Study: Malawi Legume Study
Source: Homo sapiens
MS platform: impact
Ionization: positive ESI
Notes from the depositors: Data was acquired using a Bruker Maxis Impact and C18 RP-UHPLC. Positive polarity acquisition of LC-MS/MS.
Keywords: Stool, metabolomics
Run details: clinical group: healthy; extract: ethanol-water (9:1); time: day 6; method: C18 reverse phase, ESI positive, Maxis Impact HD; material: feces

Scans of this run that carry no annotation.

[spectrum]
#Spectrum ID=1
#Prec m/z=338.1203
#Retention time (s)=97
126.065 ... 10
130.064 ... 100
131.067 ... 15
176.068 ... 10
213.112 ... 6
219.126 ... 8
226.007 ... 5
258.073 ... 8
265.069 ... 5
279.116 ... 5
280.945 ... 5
281.190 ... 6
282.025 ... 6
282.952 ... 8
286.016 ... 8
289.062 ... 6
330.925 ... 6
336.113 ... 8

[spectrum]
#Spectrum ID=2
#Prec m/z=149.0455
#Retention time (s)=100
84.041 ... 18
84.960 ... 24
105.032 ... 100
107.079 ... 26
118.008 ... 17
122.020 ... 39
123.080 ... 17
126.998 ... 19
130.007 ... 23
130.090 ... 15
132.004 ... 47
144.955 ... 23

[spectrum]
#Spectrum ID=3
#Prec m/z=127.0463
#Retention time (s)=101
84.961 ... 100
102.975 ... 45

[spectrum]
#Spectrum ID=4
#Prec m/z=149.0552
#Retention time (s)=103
84.960 ... 7
88.013 ... 6
98.973 ... 7
105.033 ... 25
127.038 ... 16
131.049 ... 8
149.059 ... 100

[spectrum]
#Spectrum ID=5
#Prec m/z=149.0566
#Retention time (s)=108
97.009 ... 6
105.033 ... 31
125.006 ... 6
130.011 ... 8
134.071 ... 7
149.060 ... 100

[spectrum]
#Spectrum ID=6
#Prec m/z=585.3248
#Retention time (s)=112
120.066 ... 6
163.181 ... 6
171.112 ... 7
217.117 ... 31
218.110 ... 8
237.127 ... 5
314.172 ... 100
315.171 ... 6
316.176 ... 4
320.087 ... 5
325.193 ... 7
328.011 ... 4
381.418 ... 4
413.975 ... 4
415.220 ... 21
455.970 ... 4
463.050 ... 4
466.032 ... 6
472.113 ... 4
499.735 ... 6
505.476 ... 5
547.127 ... 4
585.318 ... 67

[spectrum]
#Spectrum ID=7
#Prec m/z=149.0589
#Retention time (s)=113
84.963 ... 7
105.028 ... 20
130.004 ... 4
132.004 ... 5
133.960 ... 4
149.062 ... 100

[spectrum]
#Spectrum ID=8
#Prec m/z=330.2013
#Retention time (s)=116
86.095 ... 6
98.052 ... 5
116.005 ... 8
116.068 ... 6
123.081 ... 8
128.043 ... 7
149.060 ... 100
150.065 ... 6
153.055 ... 7
156.078 ... 12
164.986 ... 5
183.156 ... 6
186.775 ... 5
187.940 ... 5
188.981 ... 6
203.178 ... 8
207.118 ... 6
211.146 ... 8
215.097 ... 7
223.065 ... 5
235.101 ... 8
236.868 ... 6
242.867 ... 5
249.116 ... 6
251.079 ... 6
255.142 ... 8
289.965 ... 5
311.121 ... 7

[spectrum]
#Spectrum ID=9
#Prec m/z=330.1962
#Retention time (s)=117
86.096 ... 6
98.057 ... 7
120.077 ... 10
121.034 ... 11
124.085 ... 8
149.034 ... 11
149.059 ... 100
150.059 ... 9
156.074 ... 14
163.034 ... 7
164.113 ... 7
167.071 ... 10
167.113 ... 12
183.151 ... 14
185.045 ... 6
195.115 ... 6
211.143 ... 14
214.161 ... 9
242.028 ... 6
244.045 ... 10
255.129 ... 7
270.187 ... 7
274.161 ... 14
280.892 ... 7
290.919 ... 8
301.135 ... 8
306.891 ... 7
314.176 ... 8

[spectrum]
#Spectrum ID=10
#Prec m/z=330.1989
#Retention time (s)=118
86.097 ... 8
109.096 ... 6
110.067 ... 7
127.038 ... 6
127.057 ... 6
134.060 ... 9
136.076 ... 10
149.059 ... 100
150.064 ... 18
156.082 ... 6
165.093 ... 6
168.036 ... 7
183.148 ... 24
185.030 ... 10
187.146 ... 7
203.950 ... 8
204.019 ... 7
205.223 ... 6
211.141 ... 24
213.154 ... 8
223.063 ... 6
225.124 ... 6
260.107 ... 6
274.158 ... 6
278.953 ... 9
286.940 ... 7
315.131 ... 7
319.379 ... 8

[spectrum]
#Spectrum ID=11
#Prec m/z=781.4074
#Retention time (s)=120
157.048 ... 10
181.097 ... 14
182.097 ... 10
187.110 ... 42
229.132 ... 9
328.070 ... 13
355.203 ... 12
363.168 ... 9
386.387 ... 9
406.035 ... 11
407.254 ... 9
462.087 ... 9
468.991 ... 15
469.454 ... 9
471.004 ... 9
478.243 ... 9
520.915 ... 11
576.165 ... 9
581.561 ... 9
588.423 ... 9
596.332 ... 10
596.631 ... 9
602.015 ... 9
622.026 ... 18
623.028 ... 12
644.013 ... 16
654.745 ... 10
781.409 ... 100

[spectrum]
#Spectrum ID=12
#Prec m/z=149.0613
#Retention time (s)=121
89.943 ... 6
94.051 ... 7
105.034 ... 14
116.839 ... 8
116.980 ... 6
117.012 ... 7
120.024 ... 5
131.092 ... 5
132.102 ... 6
138.030 ... 6
147.047 ... 9
149.059 ... 100

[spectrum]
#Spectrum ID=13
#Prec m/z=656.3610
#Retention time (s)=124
181.097 ... 12
183.115 ... 8
198.154 ... 8
199.100 ... 13
238.112 ... 7
242.038 ... 9
285.052 ... 9
288.154 ... 24
288.988 ... 7
290.971 ... 10
305.986 ... 10
334.993 ... 10
338.106 ... 20
359.414 ... 10
385.158 ... 14
385.209 ... 100
386.211 ... 34
397.973 ... 8
415.975 ... 9
417.473 ... 8
432.827 ... 9
453.545 ... 7
455.325 ... 8
477.403 ... 13
486.446 ... 8
488.281 ... 8
562.003 ... 13
656.369 ... 100

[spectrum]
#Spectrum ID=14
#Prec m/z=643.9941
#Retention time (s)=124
181.053 ... 57
206.975 ... 29
212.979 ... 23
225.239 ... 24
230.103 ... 40
244.938 ... 23
245.134 ... 28
284.970 ... 27
305.077 ... 27
312.184 ... 28
316.976 ... 28
340.894 ... 25
353.269 ... 33
365.155 ... 20
377.037 ... 25
378.935 ... 23
413.671 ... 41
415.980 ... 23
480.201 ... 23
486.947 ... 22
488.972 ... 20
528.304 ... 30
549.539 ... 30
602.027 ... 39
622.028 ... 36
632.298 ... 28
636.068 ... 33
641.005 ... 100

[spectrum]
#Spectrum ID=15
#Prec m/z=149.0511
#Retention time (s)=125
105.033 ... 100
106.960 ... 39
117.032 ... 41
122.019 ... 32
146.028 ... 57

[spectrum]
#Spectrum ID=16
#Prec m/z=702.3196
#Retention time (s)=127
125.033 ... 6
138.060 ... 7
167.029 ... 8
192.067 ... 6
207.100 ... 6
218.144 ... 11
247.933 ... 7
264.145 ... 15
265.147 ... 10
374.949 ... 9
393.939 ... 12
410.197 ... 26
410.231 ... 11
411.201 ... 7
441.130 ... 11
449.854 ... 6
502.410 ... 7
514.126 ... 6
519.904 ... 10
527.600 ... 7
532.932 ... 6
542.137 ... 8
602.025 ... 13
628.249 ... 7
644.009 ... 100
645.010 ... 19
649.207 ... 7
702.313 ... 8

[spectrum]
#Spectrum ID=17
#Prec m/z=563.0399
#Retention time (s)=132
207.015 ... 9
213.116 ... 8
222.005 ... 10
247.109 ... 13
271.033 ... 10
275.129 ... 11
293.013 ... 100
295.017 ... 16
297.088 ... 8
308.969 ... 11
315.109 ... 8
337.106 ... 18
361.166 ... 7
363.010 ... 13
374.653 ... 10
380.116 ... 7
389.231 ... 7
404.201 ... 11
424.031 ... 9
425.193 ... 8
462.001 ... 8
487.018 ... 12
487.545 ... 8
497.905 ... 11
516.163 ... 10
523.981 ... 11
542.588 ... 14
560.165 ... 8

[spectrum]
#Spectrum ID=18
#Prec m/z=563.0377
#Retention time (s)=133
198.077 ... 10
215.023 ... 7
225.931 ... 10
253.955 ... 7
260.972 ... 8
262.130 ... 9
271.036 ... 11
277.133 ... 7
293.013 ... 100
294.017 ... 23
309.048 ... 12
310.178 ... 12
311.020 ... 9
330.102 ... 9
337.076 ... 7
340.088 ... 9
349.107 ... 9
350.978 ... 12
353.004 ... 7
400.903 ... 8
402.123 ... 7
428.271 ... 8
432.950 ... 7
439.179 ... 16
462.970 ... 8
469.526 ... 13
499.907 ... 7
532.111 ... 7

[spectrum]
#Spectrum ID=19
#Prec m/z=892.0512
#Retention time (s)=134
75.959 ... 5
140.070 ... 4
156.012 ... 27
201.017 ... 4
271.031 ... 44
272.036 ... 9
315.941 ... 4
331.936 ... 4
350.952 ... 4
354.029 ... 4
391.959 ... 5
393.970 ... 5
444.013 ... 4
508.471 ... 5
558.014 ... 6
579.985 ... 6
593.783 ... 5
597.135 ... 4
621.891 ... 5
622.030 ... 100
623.031 ... 11
676.860 ... 4
686.932 ... 5
731.513 ... 5
750.281 ... 5
751.064 ... 6
765.479 ... 4
838.525 ... 4

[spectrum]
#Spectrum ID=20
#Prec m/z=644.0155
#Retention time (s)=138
127.043 ... 5
138.049 ... 6
168.068 ... 6
175.960 ... 4
192.114 ... 4
215.248 ... 7
250.940 ... 6
265.095 ... 8
268.993 ... 5
310.171 ... 6
323.140 ... 5
331.165 ... 14
357.941 ... 6
373.202 ... 4
415.004 ... 6
485.078 ... 5
489.116 ... 9
535.354 ... 5
539.614 ... 4
539.780 ... 6
582.026 ... 7
638.000 ... 5
640.827 ... 4
641.009 ... 15
641.297 ... 4
641.439 ... 5
641.500 ... 8
644.013 ... 100

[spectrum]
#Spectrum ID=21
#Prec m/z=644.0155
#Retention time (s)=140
167.067 ... 5
191.068 ... 4
195.074 ... 5
212.986 ... 4
320.919 ... 5
321.951 ... 7
361.036 ... 6
378.025 ... 5
393.069 ... 4
393.946 ... 5
394.967 ... 4
404.078 ... 4
467.964 ... 5
489.922 ... 4
500.048 ... 4
544.107 ... 4
544.952 ... 4
576.239 ... 6
583.149 ... 5
602.027 ... 13
605.274 ... 4
637.062 ... 6
641.014 ... 8
641.247 ... 7
641.317 ... 4
641.499 ... 8
642.007 ... 6
644.014 ... 100

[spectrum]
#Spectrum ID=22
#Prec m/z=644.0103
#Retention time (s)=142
168.063 ... 5
200.034 ... 4
215.137 ... 9
223.035 ... 6
224.826 ... 5
227.025 ... 6
228.057 ... 6
230.992 ... 4
241.004 ... 6
248.915 ... 5
258.149 ... 4
335.126 ... 4
340.044 ... 6
391.941 ... 6
406.144 ... 4
445.099 ... 7
539.145 ... 5
541.987 ... 4
582.014 ... 5
595.262 ... 4
602.030 ... 11
605.169 ... 4
615.017 ... 5
622.024 ... 4
641.005 ... 15
641.339 ... 12
642.333 ... 5
644.011 ... 100

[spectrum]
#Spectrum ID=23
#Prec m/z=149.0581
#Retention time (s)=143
95.048 ... 6
105.036 ... 30
121.063 ... 7
135.047 ... 9
137.008 ... 7
145.984 ... 8
149.060 ... 100

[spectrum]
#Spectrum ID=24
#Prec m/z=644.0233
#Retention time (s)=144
120.090 ... 20
124.042 ... 20
126.058 ... 19
133.045 ... 19
151.037 ... 19
167.977 ... 19
204.143 ... 17
216.950 ... 26
245.083 ... 20
282.092 ... 17
311.162 ... 18
330.147 ... 20
358.984 ... 18
369.016 ... 17
373.084 ... 20
419.667 ... 17
420.832 ... 16
434.956 ... 16
444.927 ... 20
481.083 ... 22
512.889 ... 16
529.818 ... 20
551.003 ... 30
562.211 ... 17
602.027 ... 84
603.024 ... 19
631.024 ... 20
641.017 ... 100

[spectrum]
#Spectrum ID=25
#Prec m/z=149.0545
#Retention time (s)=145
105.032 ... 100
124.989 ... 23
143.992 ... 41

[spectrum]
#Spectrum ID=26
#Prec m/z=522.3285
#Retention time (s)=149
98.059 ... 36
158.012 ... 42
159.075 ... 37
183.147 ... 39
189.029 ... 51
211.145 ... 100
215.014 ... 39
215.141 ... 34
276.926 ... 36
279.139 ... 32
309.144 ... 29
310.239 ... 32
312.184 ... 86
321.064 ... 45
322.893 ... 36
324.957 ... 39
344.111 ... 29
357.157 ... 33
359.075 ... 34
407.072 ... 32
407.496 ... 29
409.246 ... 49
414.884 ... 38
451.266 ... 29
459.061 ... 29
459.960 ... 34
473.059 ... 42
520.267 ... 29

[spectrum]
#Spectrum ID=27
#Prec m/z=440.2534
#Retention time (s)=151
147.046 ... 49
149.060 ... 7
153.028 ... 10
159.019 ... 9
169.097 ... 7
204.113 ... 7
206.113 ... 41
223.144 ... 10
227.035 ... 8
247.081 ... 7
269.039 ... 7
276.068 ... 9
276.187 ... 7
277.192 ... 29
278.175 ... 10
294.121 ... 7
294.216 ... 61
299.110 ... 11
331.214 ... 7
336.981 ... 8
352.123 ... 11
374.019 ... 7
382.146 ... 7
393.096 ... 7
401.970 ... 8
411.061 ... 10
438.212 ... 7
440.250 ... 100

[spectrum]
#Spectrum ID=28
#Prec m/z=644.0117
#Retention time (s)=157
147.111 ... 6
171.077 ... 6
177.017 ... 13
205.087 ... 6
229.159 ... 7
247.045 ... 7
269.031 ... 6
273.093 ... 7
352.099 ... 7
355.215 ... 7
396.202 ... 9
442.940 ... 6
452.496 ... 6
465.000 ... 6
484.022 ... 7
509.399 ... 7
525.014 ... 6
533.123 ... 6
540.732 ... 6
548.150 ... 7
570.221 ... 6
572.202 ... 8
601.966 ... 7
602.013 ... 12
640.664 ... 7
641.014 ... 8
642.172 ... 6
644.012 ... 100

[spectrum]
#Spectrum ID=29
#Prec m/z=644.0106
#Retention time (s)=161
228.144 ... 4
235.022 ... 4
247.940 ... 6
289.974 ... 5
310.181 ... 4
352.017 ... 6
367.109 ... 5
371.887 ... 5
398.004 ... 5
408.051 ... 5
409.488 ... 5
414.975 ... 5
430.170 ... 6
471.247 ... 5
494.198 ... 5
501.665 ... 6
513.110 ... 4
524.081 ... 5
544.625 ... 4
582.024 ... 6
602.025 ... 5
622.026 ... 4
622.151 ... 5
641.016 ... 11
641.388 ... 4
641.986 ... 11
642.301 ... 8
644.009 ... 100

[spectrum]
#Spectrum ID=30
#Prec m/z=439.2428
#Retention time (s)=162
119.050 ... 18
147.044 ... 100
149.048 ... 4
204.101 ... 31
205.108 ... 11
206.113 ... 16
218.122 ... 6
275.176 ... 24
277.190 ... 7
292.203 ... 40
293.211 ... 8
294.219 ... 24
315.129 ... 4
323.082 ... 4
439.237 ... 32

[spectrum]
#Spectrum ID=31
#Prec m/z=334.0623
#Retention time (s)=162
105.028 ... 5
106.036 ... 6
111.009 ... 4
119.050 ... 7
128.076 ... 4
130.065 ... 6
149.059 ... 100
150.062 ... 12
152.074 ... 4
172.944 ... 7
175.095 ... 4
177.018 ... 9
184.072 ... 5
223.012 ... 4
232.943 ... 9
233.077 ... 9
250.090 ... 4
261.040 ... 4
294.968 ... 5
295.039 ... 4
303.053 ... 6
307.152 ... 5
326.906 ... 6
329.053 ... 4
334.062 ... 34

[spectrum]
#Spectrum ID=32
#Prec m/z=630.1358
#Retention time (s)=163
85.026 ... 98
146.055 ... 24
147.067 ... 24
189.008 ... 30
195.019 ... 24
257.189 ... 28
302.972 ... 26
303.050 ... 84
303.116 ... 26
309.061 ... 23
324.025 ... 65
325.029 ... 55
326.938 ... 27
331.095 ... 52
349.084 ... 23
395.028 ... 57
419.000 ... 25
437.513 ... 29
447.054 ... 27
476.092 ... 45
480.094 ... 26
483.094 ... 24
524.987 ... 23
531.151 ... 31
555.601 ... 37
627.697 ... 25
628.249 ... 26
630.138 ... 100

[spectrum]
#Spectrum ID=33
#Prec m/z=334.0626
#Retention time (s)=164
83.047 ... 11
105.031 ... 9
105.048 ... 14
126.077 ... 10
136.078 ... 11
137.066 ... 11
139.038 ... 11
149.060 ... 100
150.064 ... 50
151.038 ... 11
174.007 ... 11
175.030 ... 9
187.940 ... 7
197.115 ... 11
213.971 ... 9
231.039 ... 7
254.137 ... 9
269.925 ... 9
273.122 ... 9
286.151 ... 11
287.045 ... 9
303.057 ... 16
311.068 ... 11
312.948 ... 11
314.150 ... 13
317.113 ... 8
319.988 ... 15
328.973 ... 12

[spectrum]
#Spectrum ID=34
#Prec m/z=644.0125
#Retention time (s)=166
126.053 ... 5
177.056 ... 6
179.948 ... 6
196.142 ... 5
243.938 ... 5
264.149 ... 6
291.099 ... 6
304.068 ... 5
329.159 ... 5
344.835 ... 5
352.022 ... 6
398.124 ... 5
432.114 ... 5
441.412 ... 5
470.143 ... 7
486.872 ... 7
491.224 ... 6
506.877 ... 5
513.246 ... 6
514.196 ... 7
542.012 ... 6
565.252 ... 7
583.770 ... 9
591.552 ... 5
641.004 ... 10
641.345 ... 6
642.215 ... 7
644.008 ... 100

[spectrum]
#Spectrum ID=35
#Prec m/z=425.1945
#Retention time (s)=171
86.094 ... 6
103.054 ... 6
139.065 ... 8
149.059 ... 5
160.004 ... 7
190.130 ... 5
198.941 ... 5
199.090 ... 8
207.129 ... 5
210.050 ... 6
221.113 ... 5
238.892 ... 5
244.083 ... 8
249.034 ... 7
294.153 ... 9
303.091 ... 12
303.132 ... 100
304.142 ... 14
305.141 ... 8
314.943 ... 5
339.215 ... 5
367.697 ... 6
387.430 ... 8
408.207 ... 9
409.168 ... 5
417.213 ... 6
423.159 ... 6
425.194 ... 37

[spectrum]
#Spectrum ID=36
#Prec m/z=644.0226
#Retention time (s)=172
162.053 ... 48
169.081 ... 58
227.143 ... 48
257.131 ... 46
273.127 ... 62
275.097 ... 50
297.004 ... 54
316.279 ... 42
327.131 ... 42
327.922 ... 75
331.017 ... 54
335.112 ... 54
353.956 ... 46
363.006 ... 52
409.198 ... 54
465.249 ... 54
468.167 ... 44
471.013 ... 52
513.613 ... 65
555.275 ... 42
572.058 ... 50
575.925 ... 44
593.076 ... 75
602.019 ... 100
607.726 ... 65
624.327 ... 52
640.988 ... 62
641.504 ... 58

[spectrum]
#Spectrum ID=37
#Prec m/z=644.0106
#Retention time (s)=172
116.067 ... 10
139.060 ... 10
145.056 ... 8
175.085 ... 7
226.088 ... 9
264.151 ... 7
265.012 ... 8
269.953 ... 18
303.189 ... 10
305.989 ... 8
313.948 ... 8
357.021 ... 8
375.880 ... 9
395.692 ... 8
405.177 ... 8
434.978 ... 7
443.123 ... 7
455.957 ... 8
495.017 ... 9
524.608 ... 8
542.133 ... 13
582.031 ... 7
589.525 ... 11
600.905 ... 7
602.011 ... 11
641.310 ... 13
641.508 ... 8
644.014 ... 100

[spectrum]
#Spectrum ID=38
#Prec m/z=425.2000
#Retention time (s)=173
86.105 ... 14
134.983 ... 14
139.059 ... 7
172.101 ... 8
173.012 ... 8
177.021 ... 10
177.062 ... 8
194.857 ... 7
218.130 ... 10
220.017 ... 7
227.929 ... 7
230.097 ... 9
237.051 ... 10
242.106 ... 9
246.920 ... 10
258.126 ... 7
283.095 ... 7
287.119 ... 7
292.046 ... 10
303.134 ... 100
304.141 ... 12
329.123 ... 8
331.229 ... 7
349.976 ... 8
368.984 ... 8
402.120 ... 7
403.018 ... 8
412.088 ... 11

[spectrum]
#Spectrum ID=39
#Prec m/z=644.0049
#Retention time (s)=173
151.040 ... 44
155.021 ... 46
158.986 ... 48
231.975 ... 44
272.041 ... 60
281.017 ... 52
306.110 ... 70
313.216 ... 44
330.126 ... 48
331.191 ... 56
348.910 ... 56
467.207 ... 52
479.238 ... 60
490.471 ... 44
503.017 ... 54
517.039 ... 48
521.479 ... 60
523.566 ... 56
525.724 ... 56
526.087 ... 68
544.022 ... 58
546.623 ... 46
595.949 ... 66
602.033 ... 100
603.154 ... 56
626.298 ... 60
640.795 ... 46
641.509 ... 72

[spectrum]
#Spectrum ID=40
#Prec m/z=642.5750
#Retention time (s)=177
116.991 ... 64
130.089 ... 38
159.117 ... 38
162.052 ... 38
170.907 ... 39
181.047 ... 39
256.057 ... 46
262.017 ... 38
271.151 ... 39
296.117 ... 38
306.036 ... 42
341.069 ... 100
343.091 ... 43
346.056 ... 41
379.003 ... 41
391.032 ... 51
395.982 ... 42
410.061 ... 46
415.060 ... 43
454.367 ... 38
498.183 ... 42
507.857 ... 41
535.978 ... 39
582.016 ... 43
593.766 ... 41
613.212 ... 38
622.040 ... 97
641.001 ... 88

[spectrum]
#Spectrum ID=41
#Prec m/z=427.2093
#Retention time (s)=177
139.066 ... 43
147.119 ... 8
159.090 ... 9
163.984 ... 14
164.070 ... 9
165.023 ... 9
170.060 ... 10
179.073 ... 12
180.104 ... 9
200.086 ... 9
201.096 ... 7
215.131 ... 10
216.096 ... 7
228.105 ... 10
261.127 ... 7
268.860 ... 8
270.094 ... 8
288.108 ... 8
296.096 ... 8
301.147 ... 14
303.093 ... 10
303.134 ... 94
304.139 ... 54
313.126 ... 8
382.275 ... 10
403.200 ... 9
420.968 ... 8
427.212 ... 100

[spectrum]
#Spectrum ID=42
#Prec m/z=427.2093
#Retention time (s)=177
80.948 ... 5
100.854 ... 9
117.997 ... 6
131.066 ... 7
139.063 ... 22
147.042 ... 9
149.098 ... 7
151.117 ... 5
166.055 ... 7
171.087 ... 12
199.086 ... 6
215.088 ... 5
215.127 ... 9
244.088 ... 11
246.044 ... 5
258.133 ... 6
261.099 ... 9
262.149 ... 5
287.015 ... 6
288.105 ... 7
301.157 ... 13
303.136 ... 95
304.138 ... 39
311.946 ... 6
314.811 ... 8
395.195 ... 5
425.349 ... 5
427.213 ... 100

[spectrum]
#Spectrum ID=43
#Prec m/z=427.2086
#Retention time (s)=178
139.055 ... 5
201.026 ... 5
216.084 ... 4
217.079 ... 4
218.106 ... 5
227.097 ... 6
231.101 ... 5
244.088 ... 6
258.133 ... 12
259.135 ... 4
263.747 ... 5
276.949 ... 7
286.134 ... 5
289.111 ... 10
302.125 ... 4
303.076 ... 6
303.132 ... 81
304.135 ... 25
305.133 ... 7
329.053 ... 4
350.926 ... 4
353.866 ... 6
359.095 ... 5
372.187 ... 4
403.960 ... 4
406.036 ... 5
425.317 ... 7
427.210 ... 100

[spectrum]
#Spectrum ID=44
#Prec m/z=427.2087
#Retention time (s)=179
116.069 ... 4
160.141 ... 4
169.088 ... 4
177.057 ... 3
216.093 ... 3
218.107 ... 3
241.015 ... 4
244.082 ... 3
245.078 ... 4
265.083 ... 4
279.052 ... 4
284.988 ... 4
298.061 ... 4
303.091 ... 3
303.134 ... 69
304.136 ... 19
306.144 ... 4
320.926 ... 4
321.032 ... 4
321.126 ... 4
325.096 ... 11
354.891 ... 3
359.073 ... 3
382.015 ... 5
385.265 ... 4
416.510 ... 4
425.212 ... 3
427.211 ... 100

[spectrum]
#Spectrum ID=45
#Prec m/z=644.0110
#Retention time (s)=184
161.064 ... 8
218.083 ... 7
237.104 ... 6
303.046 ... 8
357.877 ... 7
362.931 ... 7
408.228 ... 6
422.044 ... 7
465.137 ... 5
483.114 ... 5
545.459 ... 7
558.382 ... 6
559.679 ... 8
561.497 ... 5
564.306 ... 5
582.028 ... 7
592.159 ... 5
600.030 ... 5
602.025 ... 9
636.414 ... 6
637.259 ... 6
637.949 ... 5
640.856 ... 7
640.992 ... 9
641.206 ... 6
641.253 ... 5
641.505 ... 11
644.011 ... 100

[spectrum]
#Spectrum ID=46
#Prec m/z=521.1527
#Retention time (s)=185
117.054 ... 5
137.059 ... 5
145.030 ... 15
152.035 ... 5
177.054 ... 100
178.055 ... 16
179.057 ... 4
235.014 ... 5
265.155 ... 9
286.072 ... 7
301.122 ... 4
345.112 ... 8
346.123 ... 9
407.385 ... 4
413.089 ... 5
441.138 ... 4
441.208 ... 8
466.118 ... 6
507.120 ... 4
521.158 ... 15

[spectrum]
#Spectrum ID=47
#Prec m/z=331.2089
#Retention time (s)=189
87.045 ... 2
149.059 ... 17
150.063 ... 1
156.887 ... 1
165.075 ... 1
187.042 ... 2
189.044 ... 1
201.041 ... 2
216.109 ... 3
219.084 ... 1
223.036 ... 1
225.161 ... 2
226.081 ... 1
227.115 ... 2
228.976 ... 1
245.139 ... 2
249.059 ... 1
256.985 ... 1
270.872 ... 1
276.035 ... 2
278.997 ... 2
288.926 ... 1
303.145 ... 1
306.042 ... 1
320.112 ... 1
329.165 ... 2
329.195 ... 10
331.211 ... 100

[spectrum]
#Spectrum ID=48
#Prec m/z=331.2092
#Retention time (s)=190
96.975 ... 3
102.053 ... 3
105.034 ... 7
120.988 ... 3
136.931 ... 3
149.060 ... 61
150.062 ... 5
201.003 ... 3
203.020 ... 3
203.085 ... 3
219.080 ... 3
226.126 ... 4
272.019 ... 4
278.049 ... 3
302.007 ... 5
303.992 ... 3
308.964 ... 3
329.188 ... 13
331.208 ... 100

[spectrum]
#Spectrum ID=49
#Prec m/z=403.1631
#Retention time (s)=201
95.088 ... 11
132.079 ... 7
133.970 ... 9
161.000 ... 8
167.108 ... 7
212.261 ... 7
228.022 ... 9
234.083 ... 7
235.075 ... 7
245.939 ... 9
258.227 ... 9
275.055 ... 9
280.111 ... 8
283.075 ... 8
286.353 ... 9
288.933 ... 7
309.129 ... 8
313.154 ... 7
318.003 ... 8
340.219 ... 7
357.931 ... 8
368.097 ... 9
371.061 ... 9
378.004 ... 9
379.662 ... 9
382.013 ... 14
394.093 ... 13
403.165 ... 100

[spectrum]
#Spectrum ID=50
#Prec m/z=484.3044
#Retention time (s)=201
134.014 ... 7
139.041 ... 10
143.122 ... 9
154.022 ... 7
163.116 ... 6
172.070 ... 7
178.013 ... 9
179.006 ... 8
196.184 ... 7
220.027 ... 16
247.122 ... 7
255.132 ... 7
300.886 ... 7
323.000 ... 7
325.005 ... 6
330.921 ... 8
337.111 ... 7
345.207 ... 6
353.184 ... 9
364.239 ... 7
366.198 ... 8
408.084 ... 8
438.300 ... 13
439.281 ... 8
462.200 ... 7
466.296 ... 12
482.287 ... 11
484.303 ... 100

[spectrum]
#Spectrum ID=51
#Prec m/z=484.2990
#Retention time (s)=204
110.072 ... 10
113.133 ... 6
135.081 ... 6
151.113 ... 9
155.103 ... 7
193.107 ... 7
203.957 ... 7
204.967 ... 10
223.160 ... 6
266.036 ... 10
266.194 ... 8
287.942 ... 9
322.123 ... 7
323.057 ... 8
326.160 ... 12
337.097 ... 7
354.979 ... 6
359.023 ... 6
363.050 ... 7
383.679 ... 8
402.990 ... 8
415.169 ... 7
433.752 ... 7
438.293 ... 10
444.111 ... 8
467.163 ... 7
471.220 ... 6
484.300 ... 100
